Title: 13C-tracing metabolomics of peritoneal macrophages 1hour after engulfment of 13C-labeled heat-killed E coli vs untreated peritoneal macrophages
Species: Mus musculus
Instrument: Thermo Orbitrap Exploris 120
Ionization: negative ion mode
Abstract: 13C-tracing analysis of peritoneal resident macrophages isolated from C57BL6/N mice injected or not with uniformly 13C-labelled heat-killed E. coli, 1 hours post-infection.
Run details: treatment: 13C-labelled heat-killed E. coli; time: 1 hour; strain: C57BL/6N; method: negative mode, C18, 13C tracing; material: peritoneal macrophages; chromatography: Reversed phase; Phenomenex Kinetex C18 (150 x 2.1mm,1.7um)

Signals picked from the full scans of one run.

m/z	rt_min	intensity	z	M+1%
248.961	1.01	1.0e5	-	-
328.912	1.01	9.9e4	-	-
118.966	1.01	9.8e4	-	-
268.929	1.01	9.7e4	-	-
220.996	1.01	9.6e4	-	-
316.979	1.01	9.4e4	-	-
160.939	1.01	9.4e4	-	-
286.902	1.01	8.2e4	-	-
177.968	1.02	5.6e5	-	-
221.958	1.02	4.7e5	-	-
193.963	1.02	4.6e5	-	-
188.972	1.02	3.2e5	-	-
369.925	1.02	1.2e5	-	-
284.906	1.02	1.0e5	-	-
378.949	1.02	1.0e5	-	-
285.904	1.02	8.8e4	-	-
309.942	1.02	8.2e4	-	-
267.931	1.02	8.0e4	-	-
143.916	1.02	4.7e5	-	-
232.975	1.02	1.0e5	-	-
103.040	1.03	1.8e5	-	-
151.953	1.03	1.6e5	-	-
99.926	1.03	8.0e4	-	-
245.103	1.03	1.4e5	-	-
132.923	1.04	1.5e5	-	-
141.017	1.04	5.3e5	-	-
117.929	1.04	4.3e5	-	-
126.905	1.04	1.9e5	-	-
147.959	1.04	1.3e5	-	-
165.019	1.05	3.2e5	1	8
129.056	1.05	6.1e5	1	6
236.977	1.05	1.4e5	-	-
85.029	1.06	3.7e5	-	-
132.923	1.06	1.6e5	-	-
176.950	1.06	1.1e5	-	-
96.970	1.07	5.0e5	-	-
159.066	1.07	2.7e5	1	5
216.854	1.08	2.5e5	-	-
126.965	1.08	7.5e5	-	-
83.025	1.10	5.6e5	-	-
109.041	1.10	9.4e4	-	-
192.965	1.10	2.2e5	-	-
147.959	1.10	1.2e5	-	-
176.950	1.10	8.8e4	-	-
80.917	1.10	9.9e5	-	-
141.017	1.10	7.4e5	-	-
127.040	1.10	1.5e5	-	-
89.024	1.11	2.2e5	-	-
103.040	1.11	2.7e5	-	-
147.959	1.12	1.2e5	-	-
126.965	1.12	7.7e5	-	-
126.905	1.12	2.0e5	-	-
99.006	1.12	1.7e5	-	-
86.025	1.12	9.8e4	-	-
157.123	1.13	2.5e5	-	-
68.014	1.13	2.1e5	-	-
201.026	1.13	1.7e5	-	-
109.041	1.13	8.5e4	-	-
87.045	1.13	1.7e5	-	-
217.003	1.14	7.4e5	-	-
141.017	1.15	8.3e5	-	-
89.024	1.15	2.4e5	-	-
176.950	1.15	9.8e4	-	-
141.017	1.16	8.9e5	-	-
109.041	1.16	8.0e4	-	-
126.905	1.16	2.2e5	-	-
157.123	1.17	2.3e5	-	-
78.919	1.17	9.5e5	-	-
120.032	1.17	2.0e5	-	-
173.082	1.18	3.2e5	1	10
127.001	1.18	3.5e5	-	-
121.030	1.18	9.3e4	-	-
78.919	1.19	9.7e5	-	-
126.965	1.19	7.8e5	-	-
217.003	1.19	6.5e5	-	-
134.895	1.19	4.6e5	-	-
96.970	1.19	4.5e5	-	-
115.051	1.19	9.6e4	-	-
89.024	1.20	2.5e5	-	-
201.026	1.20	1.5e5	-	-
157.123	1.20	2.5e5	-	-
126.905	1.20	2.1e5	-	-
103.040	1.20	2.0e5	-	-
74.025	1.21	1.2e5	-	-
120.032	1.22	1.9e5	-	-
147.959	1.22	1.4e5	-	-
141.017	1.23	9.2e5	-	-
217.003	1.23	7.0e5	-	-
117.929	1.23	3.5e5	-	-
103.040	1.23	2.2e5	-	-
201.026	1.23	1.6e5	-	-
78.919	1.24	9.6e5	-	-
129.056	1.24	1.5e5	-	-
126.905	1.24	2.1e5	-	-
78.919	1.25	9.8e5	-	-
217.003	1.25	6.3e5	-	-
121.030	1.26	1.7e5	-	-
127.001	1.27	3.6e5	-	-
89.024	1.28	2.6e5	-	-
112.986	1.28	1.8e5	-	-
78.919	1.28	9.4e5	-	-
141.017	1.28	9.4e5	-	-
126.965	1.28	7.7e5	-	-
120.032	1.29	2.1e5	-	-
157.123	1.29	2.2e5	-	-
126.905	1.30	2.2e5	-	-
101.024	1.30	1.4e5	-	-
120.032	1.32	2.1e5	-	-
103.040	1.32	2.0e5	-	-
193.963	1.32	1.0e5	-	-
157.123	1.33	2.4e5	-	-
112.986	1.33	1.8e5	-	-
117.929	1.33	3.6e5	-	-
101.024	1.33	1.3e5	-	-
78.919	1.34	9.5e5	-	-
126.965	1.34	7.7e5	-	-
120.032	1.34	2.0e5	1	6
96.970	1.34	3.9e5	-	-
115.076	1.35	1.1e5	-	-
127.001	1.35	3.9e5	-	-
126.905	1.35	2.2e5	-	-
78.919	1.36	9.4e5	-	-
129.056	1.36	1.6e5	-	-
157.123	1.36	2.3e5	-	-
112.986	1.37	1.8e5	-	-
103.040	1.38	1.9e5	-	-
127.001	1.41	4.1e5	-	-
126.905	1.41	2.2e5	-	-
120.032	1.41	2.1e5	-	-
112.986	1.41	1.8e5	-	-
118.927	1.42	8.8e4	-	-
129.056	1.42	1.6e5	-	-
201.026	1.42	1.6e5	1	10
121.030	1.42	9.8e4	-	-
96.960	1.43	1.2e5	-	-
120.032	1.43	2.1e5	1	6
126.965	1.44	7.9e5	-	-
187.098	1.44	3.1e5	1	14
132.923	1.45	1.2e5	-	-
134.895	1.46	4.0e5	-	-
157.123	1.46	2.5e5	-	-
120.032	1.46	2.1e5	-	-
162.893	1.46	9.0e4	-	-
89.024	1.46	2.5e5	-	-
129.056	1.46	1.6e5	-	-
80.917	1.47	9.6e5	-	-
103.040	1.47	2.2e5	-	-
112.986	1.47	2.0e5	-	-
126.905	1.47	1.9e5	-	-
118.927	1.47	8.4e4	-	-
126.965	1.48	7.8e5	-	-
217.003	1.48	5.9e5	-	-
127.001	1.49	4.2e5	-	-
157.123	1.49	2.2e5	-	-
201.026	1.49	1.6e5	-	-
103.040	1.49	1.9e5	-	-
126.905	1.50	1.9e5	-	-
129.056	1.50	1.4e5	-	-
78.919	1.50	9.1e5	-	-
126.965	1.50	7.3e5	-	-
112.986	1.51	2.0e5	-	-
118.927	1.51	8.7e4	-	-
127.001	1.52	4.1e5	-	-
103.040	1.52	2.1e5	-	-
120.032	1.52	1.8e5	-	-
129.056	1.52	1.6e5	-	-
78.919	1.52	9.3e5	-	-
117.929	1.53	3.3e5	-	-
126.965	1.53	7.5e5	-	-
89.024	1.53	2.6e5	-	-
120.032	1.53	2.1e5	-	-
126.905	1.54	2.0e5	-	-
134.895	1.55	3.9e5	-	-
120.032	1.56	2.1e5	-	-
126.965	1.56	7.7e5	-	-
217.003	1.56	5.9e5	-	-
201.026	1.56	1.6e5	-	-
127.001	1.57	4.4e5	-	-
134.895	1.58	3.1e5	-	-
126.905	1.58	1.8e5	-	-
120.032	1.58	2.2e5	-	-
129.056	1.58	1.7e5	-	-
103.040	1.59	1.9e5	-	-
78.919	1.59	9.8e5	-	-
74.025	1.59	1.2e5	-	-
127.001	1.60	4.5e5	-	-
89.024	1.60	2.5e5	-	-
112.986	1.60	2.3e5	-	-
201.026	1.60	1.7e5	-	-
157.123	1.62	2.5e5	-	-
127.001	1.63	5.1e5	1	4
98.025	1.63	1.7e5	-	-
132.923	1.63	1.1e5	-	-
201.026	1.63	1.7e5	-	-
126.965	1.64	7.6e5	-	-
118.927	1.64	8.5e4	-	-
217.003	1.65	6.9e5	-	-
127.001	1.65	5.4e5	-	-
157.051	1.65	1.9e5	1	8
103.040	1.66	3.8e5	-	-
87.009	1.66	3.1e5	-	-
126.905	1.66	1.9e5	-	-
127.076	1.66	9.3e4	-	-
213.077	1.67	6.4e5	1	11
203.092	1.67	2.8e5	-	-
245.103	1.67	7.2e5	1	12
259.082	1.67	1.5e5	-	-
233.103	1.67	1.2e5	-	-
228.096	1.67	8.1e4	-	-
217.003	1.68	7.0e5	-	-
134.047	1.68	3.1e5	-	-
199.007	1.68	1.3e5	-	-
182.046	1.68	9.6e4	-	-
243.087	1.68	3.0e5	1	13
183.066	1.68	1.6e5	-	-
121.030	1.69	3.2e5	1	7
241.072	1.69	1.9e5	-	-
145.087	1.69	3.7e5	1	6
164.072	1.69	1.5e5	-	-
229.108	1.69	6.6e5	1	11
247.119	1.69	3.5e5	-	-
137.024	1.69	1.4e5	-	-
186.114	1.69	1.2e5	-	-
109.041	1.69	8.0e4	-	-
239.093	1.70	1.7e5	-	-
204.124	1.70	1.2e5	-	-
199.098	1.70	5.8e5	1	12
155.108	1.70	1.2e5	-	-
373.023	1.70	8.9e4	-	-
176.950	1.70	8.1e4	-	-
106.041	1.70	8.0e4	-	-
103.040	1.71	6.6e5	-	-
159.103	1.71	3.6e5	1	11
179.035	1.71	9.8e4	-	-
85.029	1.71	5.6e5	-	-
243.171	1.71	1.0e5	-	-
213.012	1.72	5.1e5	2	23
185.028	1.72	2.3e5	-	-
283.082	1.72	1.2e5	-	-
261.134	1.73	7.1e5	-	-
255.087	1.73	4.4e5	1	11
360.239	1.73	8.9e4	-	-
503.214	1.73	1.0e5	-	-
158.975	1.73	8.4e4	-	-
182.009	1.74	4.6e5	-	-
157.087	1.74	3.4e5	-	-
153.092	1.74	2.8e5	-	-
192.049	1.74	9.5e5	1	9
213.113	1.74	3.8e5	-	-
165.056	1.74	1.9e5	-	-
288.153	1.74	8.4e4	-	-
411.166	1.74	8.3e4	-	-
441.177	1.74	8.0e4	-	-
275.150	1.74	6.7e5	1	15
249.032	1.74	2.6e5	-	-
231.160	1.74	1.9e5	-	-
517.229	1.74	1.0e5	-	-
295.122	1.75	4.2e5	-	-
183.103	1.75	3.1e5	-	-
203.129	1.75	1.9e5	-	-
293.107	1.75	1.8e5	-	-
263.150	1.75	1.5e5	-	-
411.202	1.75	1.2e5	-	-
205.145	1.75	1.1e5	-	-
441.213	1.75	9.8e4	-	-
333.192	1.75	4.0e5	-	-
347.135	1.75	3.5e5	-	-
214.145	1.75	3.2e5	-	-
333.119	1.75	3.1e5	-	-
408.151	1.75	2.8e5	-	-
263.114	1.75	2.8e5	-	-
231.124	1.75	2.3e5	-	-
101.061	1.75	2.0e5	-	-
227.057	1.75	2.0e5	-	-
277.129	1.75	1.8e5	-	-
337.106	1.75	1.3e5	-	-
383.208	1.75	1.1e5	-	-
439.197	1.75	9.5e4	-	-
96.960	1.75	9.4e4	-	-
499.219	1.75	8.8e4	-	-
425.182	1.75	8.8e4	-	-
455.192	1.75	8.4e4	-	-
347.208	1.75	8.1e4	-	-
217.108	1.76	7.8e5	-	-
239.129	1.76	4.7e5	-	-
350.109	1.76	3.1e5	-	-
210.041	1.76	2.8e5	-	-
323.090	1.76	2.7e5	-	-
463.091	1.76	2.5e5	-	-
381.132	1.76	2.3e5	-	-
405.050	1.76	1.5e5	-	-
391.161	1.76	1.4e5	-	-
364.125	1.76	1.3e5	-	-
195.139	1.76	1.1e5	-	-
302.169	1.76	1.0e5	-	-
244.985	1.76	9.6e4	-	-
419.065	1.76	9.4e4	-	-
291.109	1.76	9.3e4	-	-
469.208	1.76	8.7e4	-	-
396.188	1.76	8.7e4	-	-
295.096	1.76	8.4e4	-	-
234.064	1.76	6.8e5	2	27
231.087	1.76	3.3e5	-	-
189.113	1.76	2.4e5	-	-
531.245	1.76	1.4e5	-	-
168.067	1.76	1.3e5	-	-
97.029	1.76	1.0e5	-	-
385.223	1.76	9.7e4	-	-
455.229	1.76	9.5e4	-	-
247.072	1.77	4.0e5	-	-
483.152	1.77	3.5e5	-	-
247.119	1.77	3.2e5	-	-
253.047	1.77	3.1e5	-	-
242.070	1.77	2.3e5	-	-
93.001	1.77	1.4e5	-	-
422.167	1.77	1.1e5	-	-
141.056	1.77	8.8e4	-	-
333.156	1.77	8.5e5	1	21
245.139	1.77	6.9e5	-	-
201.113	1.77	6.5e5	-	-
247.082	1.77	1.8e5	-	-
217.072	1.77	1.4e5	-	-
174.122	1.77	1.4e5	-	-
396.151	1.77	1.3e5	-	-
321.192	1.77	1.2e5	-	-
369.132	1.77	1.1e5	-	-
263.186	1.77	1.1e5	-	-
132.900	1.77	9.0e4	-	-
228.096	1.77	8.5e4	-	-
149.061	1.78	6.8e5	-	-
519.149	1.78	5.7e5	1	29
181.087	1.78	3.4e5	-	-
189.077	1.78	3.1e5	-	-
391.234	1.78	2.4e5	-	-
261.171	1.78	1.8e5	-	-
321.111	1.78	1.8e5	-	-
161.064	1.78	1.1e5	-	-
229.145	1.78	6.5e5	-	-
255.124	1.78	4.3e5	-	-
406.172	1.78	2.3e5	-	-
157.069	1.78	1.9e5	-	-
380.051	1.78	1.6e5	-	-
141.092	1.78	1.4e5	-	-
163.076	1.78	1.4e5	-	-
521.133	1.78	1.4e5	-	-
461.112	1.78	1.3e5	-	-
466.193	1.78	1.3e5	-	-
237.077	1.78	1.1e5	-	-
365.137	1.78	4.5e5	-	-
271.155	1.78	4.2e5	-	-
175.080	1.78	3.9e5	-	-
511.183	1.78	2.5e5	-	-
447.097	1.78	2.2e5	-	-
293.080	1.78	2.0e5	-	-
340.002	1.78	1.8e5	-	-
379.153	1.78	1.8e5	-	-
245.176	1.78	1.7e5	-	-
268.983	1.78	1.5e5	-	-
239.069	1.78	1.5e5	-	-
260.122	1.78	1.4e5	-	-
420.151	1.78	1.3e5	-	-
294.065	1.78	1.3e5	-	-
256.086	1.78	1.1e5	-	-
348.174	1.78	9.2e4	-	-
115.076	1.79	7.6e5	-	-
305.124	1.79	7.4e5	1	17
343.176	1.79	7.1e5	1	20
227.093	1.79	6.4e5	-	-
329.124	1.79	5.7e5	-	-
225.113	1.79	5.2e5	-	-
392.156	1.79	4.0e5	-	-
315.109	1.79	3.2e5	-	-
307.095	1.79	2.5e5	-	-
367.134	1.79	1.8e5	-	-
209.085	1.79	1.2e5	-	-
334.115	1.79	1.1e5	-	-
199.061	1.79	1.0e5	-	-
475.091	1.79	8.3e4	-	-
377.182	1.79	8.5e5	1	20
433.208	1.79	4.4e5	-	-
243.087	1.79	3.5e5	-	-
262.096	1.79	3.2e5	-	-
300.044	1.79	2.7e5	-	-
301.041	1.79	2.6e5	-	-
167.071	1.79	2.6e5	-	-
169.051	1.79	2.3e5	-	-
380.156	1.79	2.1e5	-	-
378.141	1.79	1.4e5	-	-
161.046	1.79	1.4e5	-	-
113.024	1.79	1.1e5	-	-
319.176	1.80	5.6e5	-	-
450.198	1.80	4.4e5	1	26
197.082	1.80	3.8e5	-	-
505.138	1.80	3.8e5	1	45
498.290	1.80	3.6e5	1	40
291.145	1.80	2.5e5	-	-
353.137	1.80	2.2e5	-	-
345.119	1.80	2.1e5	-	-
177.092	1.80	1.7e5	-	-
448.307	1.80	1.7e5	-	-
